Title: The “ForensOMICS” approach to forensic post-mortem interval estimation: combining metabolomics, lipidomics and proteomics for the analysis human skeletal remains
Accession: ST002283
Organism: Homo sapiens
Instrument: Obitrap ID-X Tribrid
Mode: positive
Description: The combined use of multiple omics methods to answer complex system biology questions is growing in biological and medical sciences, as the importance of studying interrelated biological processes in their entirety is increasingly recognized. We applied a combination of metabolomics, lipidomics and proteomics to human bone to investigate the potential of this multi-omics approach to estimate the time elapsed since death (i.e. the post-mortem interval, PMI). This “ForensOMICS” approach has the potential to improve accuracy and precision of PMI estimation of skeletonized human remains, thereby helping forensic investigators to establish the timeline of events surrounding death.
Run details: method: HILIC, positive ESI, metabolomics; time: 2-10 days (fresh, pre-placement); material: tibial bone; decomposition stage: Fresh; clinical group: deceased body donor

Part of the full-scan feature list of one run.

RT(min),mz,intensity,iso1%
10.03,125.986,1.3e5,-
10.07,571.929,1.1e5,-
10.07,689.490,1.1e5,-
10.07,557.411,1.0e5,-
10.07,645.965,9.8e4,-
10.07,704.509,7.1e4,-
10.07,770.548,5.9e4,-
10.07,665.417,5.4e4,-
10.07,491.373,5.0e4,54
10.07,118.086,3.3e5,-
10.07,755.529,6.5e4,-
10.07,301.150,5.2e4,-
10.08,637.968,1.6e5,-
10.08,792.059,7.7e4,17
10.15,130.159,3.4e5,-
10.15,747.532,1.7e5,-
10.15,681.994,1.7e5,44
10.15,769.545,1.3e5,-
10.15,660.483,7.6e4,-
10.15,773.383,4.7e4,-
10.16,703.505,2.3e5,-
10.16,571.427,1.6e5,-
10.16,726.020,1.5e5,22
10.16,230.197,1.3e5,-
10.16,527.401,1.2e5,62
10.16,689.991,1.1e5,-
10.16,579.926,6.3e4,-
10.16,621.391,6.2e4,-
10.16,513.385,5.7e4,-
10.16,244.128,5.3e4,-
10.16,799.555,4.7e4,48
10.18,665.919,4.7e4,-
10.19,189.134,2.6e5,-
10.23,173.091,4.9e4,-
10.30,228.181,2.1e5,10
10.32,322.147,6.0e4,-
10.32,241.201,5.7e4,-
10.37,615.955,1.7e5,13
10.37,549.916,1.0e5,-
10.37,638.469,8.3e4,-
10.37,192.138,7.8e4,-
10.37,696.435,7.4e4,-
10.37,563.067,6.0e4,58
10.37,690.493,5.7e4,-
10.37,504.337,5.6e4,-
10.37,191.466,5.4e4,50
10.38,287.243,1.4e5,-
10.43,285.155,8.0e4,-
10.44,601.940,9.8e4,-
10.44,734.018,8.4e4,-
10.44,173.460,6.6e4,-
10.44,287.218,5.7e4,-
10.44,493.649,5.0e4,-
10.47,594.444,5.3e4,40
10.47,513.887,4.7e4,-
10.48,303.883,1.4e5,-
10.48,494.810,1.3e5,-
10.48,471.795,8.7e4,-
10.48,132.076,5.8e4,-
10.48,470.811,5.5e4,-
10.48,521.771,4.8e4,-
10.49,704.007,1.9e5,-
10.49,416.285,7.7e4,-
10.49,512.329,4.8e4,-
10.52,356.192,6.8e4,-
10.55,284.206,8.9e4,-
10.55,460.311,6.0e4,-
10.55,365.105,5.8e4,-
10.55,537.675,5.3e4,-
10.55,740.462,5.2e4,-
10.55,477.309,5.1e4,-
10.62,372.259,8.7e4,15
10.63,184.985,1.1e5,-
10.63,303.883,1.0e5,-
10.63,139.987,7.9e4,-
10.65,283.187,1.2e5,-
10.66,280.091,1.2e5,-
10.71,118.086,3.2e5,-
10.71,125.986,2.4e5,-
10.71,130.049,4.8e4,-
10.72,285.202,1.9e5,10
10.73,303.883,8.6e4,-
10.73,494.810,4.9e4,-
10.76,146.980,1.4e5,-
10.77,130.159,2.9e5,-
10.77,220.934,1.1e5,-
10.78,288.921,2.3e5,-
10.78,356.909,6.5e4,-
10.78,152.947,5.5e4,-
10.85,130.158,2.8e5,-
10.87,202.166,1.1e5,-
10.92,130.159,2.7e5,-
10.96,130.159,3.2e5,-
10.96,184.985,9.0e4,-
10.96,131.129,5.2e4,-
11.03,164.920,4.8e4,-
11.06,118.086,2.8e5,-
11.06,220.150,7.5e4,45
11.07,501.079,4.7e4,-
11.09,532.008,5.3e4,30
11.09,174.159,5.0e4,-
11.10,433.092,2.8e5,-
11.10,729.201,2.2e5,26
11.10,381.079,1.4e5,15
11.10,449.057,8.0e4,17
11.10,723.186,7.2e4,25
11.10,769.189,6.6e4,29
11.10,765.177,5.9e4,-
11.11,738.149,1.1e5,33
11.11,273.202,5.8e4,-
11.11,791.171,5.1e4,-
11.11,289.091,4.8e4,-
11.12,118.086,3.0e5,-
11.12,328.232,1.0e5,18
11.14,396.034,1.4e5,-
11.15,342.224,7.8e4,-
11.16,427.075,2.1e5,-
11.16,173.462,5.0e4,-
11.16,413.261,5.0e4,-
11.17,685.237,2.6e5,26
11.17,127.038,1.8e5,-
11.17,702.264,1.2e5,28
11.17,760.130,9.5e4,-
11.18,464.021,1.3e5,20
11.18,782.112,7.2e4,-
11.18,442.039,5.9e4,-
11.19,259.187,2.0e5,13
11.19,401.261,6.2e4,-
11.20,173.459,7.3e4,-
11.22,118.086,2.7e5,-
11.22,330.224,5.8e4,-
11.23,130.159,2.7e5,-
11.23,188.150,2.6e5,9
11.24,494.810,1.1e5,15
11.24,471.794,6.5e4,-
11.25,125.986,3.1e5,4
11.25,184.985,1.0e5,-
11.25,139.987,7.0e4,-
11.31,281.904,5.8e4,-
11.36,130.159,2.8e5,-
11.40,226.951,9.2e4,-
11.41,118.086,3.3e5,-
11.41,483.375,6.1e4,34
11.41,563.401,5.1e4,-
11.47,125.986,3.3e5,-
11.48,464.372,4.8e4,-
11.49,637.466,2.4e5,-
11.49,681.492,2.4e5,-
11.49,615.453,2.2e5,-
11.49,645.965,1.1e5,-
11.49,579.425,1.0e5,-
11.49,578.077,6.0e4,-
11.49,753.469,5.0e4,-
11.49,792.560,4.9e4,-
11.53,173.460,6.0e4,-
11.56,548.392,5.1e4,-
11.63,130.159,2.8e5,-
11.68,118.086,2.7e5,-
11.70,130.159,3.3e5,-
11.70,303.883,2.4e5,-
11.70,494.810,1.7e5,15
11.70,184.985,1.0e5,-
11.70,471.794,9.8e4,-
11.70,470.810,8.2e4,-
11.70,139.987,7.7e4,-
11.70,143.958,6.3e4,-
11.70,453.784,6.1e4,-
11.70,240.180,6.0e4,-
11.70,570.711,5.5e4,-
11.71,511.162,7.9e4,20
11.71,506.206,5.3e4,-
11.73,356.909,5.0e4,-
11.75,423.274,4.6e4,-
11.80,202.227,1.4e5,14
11.90,489.180,1.2e5,19
11.91,511.162,1.8e5,21
11.93,174.134,7.4e4,-
11.94,130.159,2.8e5,-
11.94,288.921,1.9e5,-
12.02,130.159,3.4e5,-
12.02,118.086,3.4e5,-
12.02,489.180,1.2e5,-
12.02,506.206,7.1e4,-
12.02,343.123,6.9e4,-
12.10,130.159,2.6e5,-
12.13,350.892,5.2e4,-
12.16,220.934,1.2e5,-
12.17,343.874,5.2e4,-
12.19,130.159,2.7e5,-
12.23,282.904,4.6e4,-
12.29,152.947,5.1e4,-
12.35,130.159,2.5e5,-
12.40,118.086,2.7e5,-
12.43,130.159,3.0e5,-
12.50,164.920,1.1e5,-
12.52,287.860,6.3e4,-
12.52,226.890,6.1e4,-
12.52,204.908,4.7e4,-
12.55,130.159,2.3e5,-
12.56,118.086,3.1e5,-
12.57,634.217,6.2e4,28
12.59,386.829,6.6e4,-
12.59,501.822,5.1e4,-
12.59,283.906,4.6e4,-
12.60,366.909,1.3e5,-
12.60,269.925,6.2e4,-
12.61,248.021,6.7e4,-
12.61,367.970,5.2e4,-
12.62,381.873,1.3e5,-
12.63,708.253,1.4e5,34
12.63,292.941,7.5e4,-
12.63,137.983,4.6e4,-
12.64,481.902,6.1e4,-
12.64,257.932,5.4e4,-
12.64,487.919,4.6e4,-
12.65,252.976,7.1e4,-
12.65,486.857,6.2e4,-
12.66,118.086,3.2e5,-
12.66,173.462,7.3e4,-
12.66,195.958,5.7e4,-
12.68,371.864,8.9e4,-
12.71,125.986,3.2e5,-
12.71,376.820,6.6e4,-
12.71,382.837,6.0e4,-
12.71,262.887,1.4e5,-
12.72,142.938,1.6e5,-
12.72,297.896,6.7e4,-
12.75,130.159,2.3e5,-
12.82,164.920,9.8e4,-
12.82,226.890,5.5e4,-
12.82,284.869,4.7e4,-
12.92,130.159,2.2e5,-
12.96,125.986,3.4e5,-
12.96,110.008,2.4e5,4
12.96,202.996,1.1e5,14
12.96,239.966,4.9e4,-
12.97,128.019,3.2e5,3
13.02,110.008,2.6e5,-
13.02,130.159,2.4e5,-
13.16,130.159,2.0e5,-
13.18,494.810,1.0e5,17
13.18,471.794,6.1e4,-
13.27,130.159,3.0e5,-
13.27,513.385,5.4e4,-
13.30,512.196,4.8e4,-
13.35,130.158,2.1e5,-
13.38,118.086,2.5e5,-
13.38,130.159,2.0e5,-
13.38,494.810,1.3e5,11
13.38,471.794,7.8e4,-
13.38,303.883,7.5e4,-
13.48,288.921,8.5e4,-
13.48,226.890,5.5e4,-
13.55,130.159,2.2e5,-
13.55,294.877,4.9e4,-
13.61,356.848,5.5e4,-
13.68,141.958,9.9e4,-
13.68,124.086,9.2e4,-
13.68,182.984,4.7e4,-
13.69,102.970,9.1e4,-
13.71,391.858,5.2e4,-
13.73,129.979,1.0e5,-
13.73,144.991,7.3e4,-
13.73,168.016,5.9e4,-
13.73,162.007,5.5e4,-
13.74,130.159,2.2e5,-
13.74,362.885,2.0e5,-
13.74,273.954,8.6e4,-
13.74,250.938,6.8e4,-
13.74,129.981,6.4e4,-
13.75,344.875,2.6e5,7
13.75,542.819,1.1e5,11
13.75,112.978,6.8e4,-
13.75,672.776,5.9e4,-
13.75,516.820,5.4e4,-
13.76,412.862,2.0e5,-
13.76,604.789,1.0e5,14
13.76,480.849,8.3e4,-
13.76,307.905,7.3e4,-
13.76,185.023,5.5e4,-
13.76,239.966,5.5e4,-
13.77,474.832,2.8e5,-
13.77,125.988,1.4e5,-
13.77,385.901,1.4e5,10
13.77,448.833,6.9e4,-
13.77,386.863,6.6e4,-
13.77,461.802,4.7e4,-
13.79,177.947,5.2e4,-
13.93,471.794,5.6e4,-
13.96,494.810,8.2e4,-
13.96,303.883,7.9e4,-
14.03,130.159,1.9e5,-
14.07,130.159,2.7e5,-
14.07,118.086,2.0e5,-
14.09,141.958,1.5e5,-
14.09,182.984,7.2e4,-
14.10,494.810,8.4e4,-
14.10,303.883,6.6e4,-
14.22,141.958,3.2e5,-
14.22,159.969,8.4e4,-
14.22,124.086,7.5e4,-
14.36,130.159,1.9e5,-
14.52,124.086,8.2e4,-
14.57,121.966,8.3e4,-
14.62,124.086,1.7e5,-
14.69,130.159,1.7e5,-
14.71,182.984,2.0e5,-
14.71,223.987,5.2e4,-
14.81,748.032,5.7e4,-
14.81,638.469,5.4e4,-
14.84,118.086,1.9e5,-
14.84,130.158,1.7e5,-
14.85,182.984,2.1e5,-
14.85,159.969,1.3e5,-
14.85,200.972,6.1e4,-
14.88,130.158,1.7e5,-
14.95,124.086,1.8e5,-
14.95,113.963,8.9e4,-
